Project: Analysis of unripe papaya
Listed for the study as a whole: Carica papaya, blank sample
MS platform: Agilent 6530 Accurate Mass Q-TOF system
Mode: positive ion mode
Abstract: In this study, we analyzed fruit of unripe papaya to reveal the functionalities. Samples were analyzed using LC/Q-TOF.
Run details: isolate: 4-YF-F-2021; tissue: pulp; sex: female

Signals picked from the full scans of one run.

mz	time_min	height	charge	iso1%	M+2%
223.988	12.99	1.4e3	-	-	-
129.023	13.01	1.3e3	-	-	-
152.036	13.01	1.3e3	-	-	-
130.965	13.03	1.4e3	-	-	-
367.147	13.05	2.1e3	-	-	-
182.973	13.05	1.3e3	-	-	-
149.044	13.05	1.5e3	-	-	-
182.975	13.11	1.3e3	-	-	-
112.007	13.11	2.3e3	-	-	-
384.247	13.15	1.6e3	-	-	-
182.976	13.17	1.3e3	-	-	-
384.249	13.19	1.8e3	1	30	-
96.961	13.20	1.6e3	-	-	-
122.964	13.22	2.0e3	-	-	-
153.949	13.24	1.3e3	-	-	-
152.038	13.25	1.4e3	-	-	-
367.149	13.25	1.6e3	-	-	-
140.954	13.26	1.8e3	-	-	-
128.952	13.26	1.3e3	-	-	-
182.974	13.26	1.3e3	-	-	-
296.170	13.27	1.9e3	-	-	-
128.026	13.28	1.3e3	-	-	-
117.091	13.29	2.0e3	-	-	-
140.953	13.30	1.4e3	-	-	-
922.010	13.32	3.2e3	1	29	-
112.007	13.34	2.4e3	-	-	-
158.002	13.34	2.1e3	-	-	-
182.977	13.34	1.5e3	-	-	-
143.001	13.35	2.5e3	-	-	-
130.963	13.36	1.5e3	-	-	-
384.247	13.45	1.5e3	-	-	-
140.958	13.46	1.3e3	-	-	-
152.041	13.46	1.4e3	-	-	-
182.975	13.48	1.5e3	-	-	-
140.954	13.49	1.5e3	-	-	-
152.037	13.49	1.3e3	-	-	-
128.951	13.51	1.4e3	-	-	-
384.248	13.52	1.3e3	-	-	-
128.025	13.53	1.3e3	-	-	-
223.989	13.56	1.6e3	-	-	-
332.134	13.61	1.9e3	-	-	-
151.951	13.61	1.4e3	-	-	-
153.950	13.61	1.3e3	-	-	-
168.049	13.64	2.8e3	-	-	-
182.976	13.66	1.5e3	-	-	-
420.252	13.66	2.0e3	-	-	-
128.953	13.68	1.3e3	-	-	-
300.096	13.69	2.4e3	-	-	-
136.062	13.70	3.6e3	-	-	-
434.235	13.71	2.2e3	-	-	-
130.965	13.71	1.4e3	-	-	-
128.024	13.72	1.3e3	-	-	-
182.970	13.73	1.3e3	-	-	-
117.093	13.74	2.6e3	-	-	-
317.100	13.74	1.6e3	-	-	-
296.171	13.75	3.3e3	-	-	-
420.249	13.76	2.1e3	-	-	-
117.091	13.78	3.0e3	-	-	-
140.954	13.79	1.4e3	-	-	-
301.127	13.79	2.6e3	1	25	-
128.026	13.80	1.4e3	-	-	-
182.975	13.80	1.5e3	-	-	-
122.965	13.81	1.9e3	-	-	-
223.989	13.82	1.5e3	-	-	-
418.401	13.82	1.5e3	-	-	-
182.978	13.83	1.5e3	-	-	-
168.050	13.84	3.1e3	-	-	-
434.238	13.85	3.4e3	1	26	-
140.954	13.86	1.6e3	-	-	-
434.243	13.89	3.3e3	-	-	-
434.238	13.91	3.1e3	1	27	-
97.971	13.91	2.2e3	-	-	-
418.404	13.93	1.5e3	-	-	-
274.202	13.94	2.7e3	-	-	-
182.975	13.94	1.5e3	-	-	-
168.049	13.98	2.8e3	-	-	-
152.038	13.99	1.5e3	-	-	-
130.966	14.03	1.4e3	-	-	-
158.002	14.03	2.2e3	-	-	-
143.001	14.05	2.5e3	-	-	-
580.296	14.06	1.3e3	-	-	-
149.952	14.07	2.1e3	-	-	-
122.966	14.11	1.9e3	-	-	-
218.101	14.12	2.2e3	-	-	-
143.000	14.12	2.1e3	-	-	-
218.103	14.15	2.1e3	-	-	-
223.988	14.16	1.7e3	-	-	-
130.965	14.19	1.3e3	-	-	-
149.953	14.20	2.8e3	-	-	-
140.953	14.24	1.6e3	-	-	-
143.001	14.27	2.5e3	-	-	-
157.084	14.27	1.3e3	-	-	-
122.964	14.28	2.1e3	-	-	-
59.050	14.29	2.9e3	-	-	-
135.101	14.31	1.7e3	-	-	-
122.966	14.31	1.7e3	-	-	-
231.169	14.33	1.4e3	-	-	-
223.988	14.37	1.7e3	-	-	-
130.965	14.39	1.4e3	-	-	-
421.249	14.39	1.9e3	-	-	-
182.971	14.39	1.5e3	-	-	-
257.195	14.41	1.3e3	-	-	-
223.990	14.41	1.3e3	-	-	-
419.406	14.44	2.0e3	-	-	-
198.939	14.44	1.3e3	-	-	-
436.251	14.45	1.6e3	-	-	-
421.248	14.46	1.3e3	-	-	-
135.101	14.51	1.4e3	-	-	-
152.036	14.54	1.4e3	-	-	-
149.044	14.56	1.3e3	-	-	-
143.001	14.56	2.5e3	-	-	-
223.989	14.61	1.7e3	-	-	-
130.964	14.64	1.5e3	-	-	-
140.954	14.65	1.4e3	-	-	-
117.093	14.66	1.3e3	-	-	-
550.286	14.69	2.2e3	1	28	-
223.989	14.69	1.6e3	-	-	-
385.234	14.73	3.9e3	-	-	-
418.402	14.74	1.4e3	-	-	-
182.973	14.75	1.3e3	-	-	-
420.250	14.76	1.5e3	-	-	-
152.036	14.81	1.3e3	-	-	-
182.972	14.82	1.3e3	-	-	-
420.253	14.83	1.3e3	-	-	-
135.102	14.85	1.6e3	-	-	-
142.999	14.89	1.9e3	-	-	-
131.050	14.90	1.3e3	-	-	-
360.170	14.90	3.3e3	1	18	-
163.075	14.90	2.7e3	-	-	-
365.121	14.91	3.5e3	-	-	-
360.165	14.92	3.4e3	-	-	-
140.955	14.92	1.6e3	-	-	-
381.093	14.92	1.6e3	-	-	-
143.001	14.95	2.6e3	-	-	-
158.002	14.98	1.9e3	-	-	-
66.020	15.03	1.4e3	-	-	-
312.167	15.05	3.4e3	1	20	-
122.964	15.05	2.2e3	-	-	-
135.101	15.05	1.5e3	-	-	-
295.141	15.06	1.3e3	-	-	-
121.051	15.09	1.4e3	-	-	-
140.954	15.10	1.4e3	-	-	-
158.003	15.14	1.8e3	-	-	-
151.950	15.14	1.5e3	-	-	-
168.050	15.17	3.0e3	-	-	-
318.169	15.17	1.8e3	-	-	-
152.036	15.19	1.3e3	-	-	-
223.989	15.20	1.6e3	-	-	-
149.045	15.20	1.5e3	-	-	-
130.965	15.23	1.4e3	-	-	-
300.200	15.25	1.5e3	-	-	-
149.044	15.30	1.6e3	-	-	-
254.175	15.32	3.0e3	-	-	-
182.975	15.32	1.4e3	-	-	-
149.045	15.34	1.4e3	-	-	-
312.164	15.39	1.4e3	-	-	-
140.953	15.39	1.3e3	-	-	-
130.966	15.40	1.3e3	-	-	-
273.188	15.42	1.5e3	-	-	-
158.002	15.42	1.8e3	-	-	-
223.987	15.43	1.8e3	-	-	-
418.240	15.45	2.4e3	-	-	-
97.968	15.46	2.1e3	-	-	-
158.964	15.47	3.6e3	-	-	-
182.970	15.47	1.4e3	-	-	-
149.952	15.48	2.4e3	-	-	-
151.949	15.48	1.3e3	-	-	-
391.156	15.51	2.1e3	-	-	-
666.292	15.55	1.5e3	1	41	-
272.185	15.55	1.7e3	-	-	-
152.067	15.64	2.2e3	-	-	-
125.986	15.64	3.8e3	-	-	-
158.002	15.64	1.7e3	-	-	-
130.963	15.64	1.4e3	-	-	-
114.091	15.66	1.9e3	-	-	-
158.001	15.68	1.8e3	-	-	-
420.255	15.69	1.4e3	-	-	-
223.985	15.73	1.7e3	-	-	-
158.964	15.74	3.6e3	-	-	-
344.225	15.75	3.9e3	-	-	-
374.215	15.76	2.0e3	-	-	-
182.971	15.76	1.3e3	-	-	-
140.953	15.78	1.3e3	-	-	-
112.009	15.82	1.4e3	-	-	-
504.242	15.88	2.6e3	-	-	-
239.182	15.88	1.7e3	-	-	-
128.954	15.89	1.4e3	-	-	-
220.169	15.90	1.6e3	-	-	-
158.002	15.92	1.5e3	-	-	-
274.199	15.94	2.2e3	-	-	-
149.044	15.94	2.0e3	-	-	-
293.098	15.95	1.7e3	-	-	-
288.142	15.96	3.5e3	1	22	-
257.319	15.98	2.3e3	-	-	-
309.071	15.98	1.8e3	-	-	-
193.142	16.01	2.8e3	-	-	-
182.975	16.02	1.4e3	-	-	-
198.938	16.04	1.4e3	-	-	-
128.023	16.04	1.4e3	-	-	-
274.203	16.05	1.4e3	-	-	-
